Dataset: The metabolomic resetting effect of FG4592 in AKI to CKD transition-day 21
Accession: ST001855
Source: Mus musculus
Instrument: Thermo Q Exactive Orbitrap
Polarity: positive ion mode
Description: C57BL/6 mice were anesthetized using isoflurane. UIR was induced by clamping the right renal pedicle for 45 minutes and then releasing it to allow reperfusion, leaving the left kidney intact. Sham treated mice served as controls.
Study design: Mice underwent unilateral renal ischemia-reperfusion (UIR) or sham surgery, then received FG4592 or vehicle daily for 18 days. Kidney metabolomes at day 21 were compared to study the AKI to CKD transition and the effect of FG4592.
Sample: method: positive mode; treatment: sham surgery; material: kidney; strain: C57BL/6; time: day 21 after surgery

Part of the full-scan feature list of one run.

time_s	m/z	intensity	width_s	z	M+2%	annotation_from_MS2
85	237.1	1.2e7	9	-	-
85	176.1	9.2e6	5	-	-
85	192.1	7.5e6	5	1	21	C8H18NO4+
85	213.1	6.9e6	5	-	-
85	235.1	6.4e6	5	-	-
85	232.9	5.7e6	7	-	-
85	150.0	5.7e6	5	1	6
85	156.1	5.4e6	10	-	-	C6H9N3O2 [M+H]+
86	100.1	2.2e7	7	-	-
86	184.1	1.8e7	4	1	-	C5H15NO4P+
86	149.0	1.7e7	4	-	-
86	148.0	1.6e7	5	-	-
86	170.0	1.6e7	4	1	-
86	147.1	1.5e7	9	-	-
86	134.0	1.3e7	7	-	-
86	106.0	9.1e6	5	-	-
86	186.0	9.0e6	4	-	-
88	130.0	2.0e7	4	-	-
88	90.1	2.0e7	6	-	-
88	147.1	1.4e7	4	-	-
88	299.1	1.1e7	5	1	-
88	175.1	9.7e6	4	1	-
89	100.1	2.5e7	9	-	-
89	221.2	2.5e7	4	1	-
89	120.1	1.3e7	5	1	-
89	99.0	1.2e7	6	-	-
89	126.0	9.6e6	4	-	-	C2H7NO3S [M+H]+
89	128.1	6.4e6	9	1	-	C6H10NO2+
90	235.2	2.0e8	7	1	1	C10H23N2O4+
90	130.0	9.9e7	5	1	5
90	187.1	7.4e7	5	1	-
90	174.1	2.8e7	3	-	-
90	149.1	2.0e7	4	1	-
90	104.1	1.7e7	5	-	-	C4H10NO2+
90	118.1	1.4e7	5	-	-
90	102.1	1.4e7	5	-	-
90	170.0	1.1e7	5	1	-
90	159.1	5.6e6	6	-	-
91	144.1	5.7e8	3	1	1	C7H14NO2+
91	235.2	3.5e8	5	1	1	C10H23N2O4+
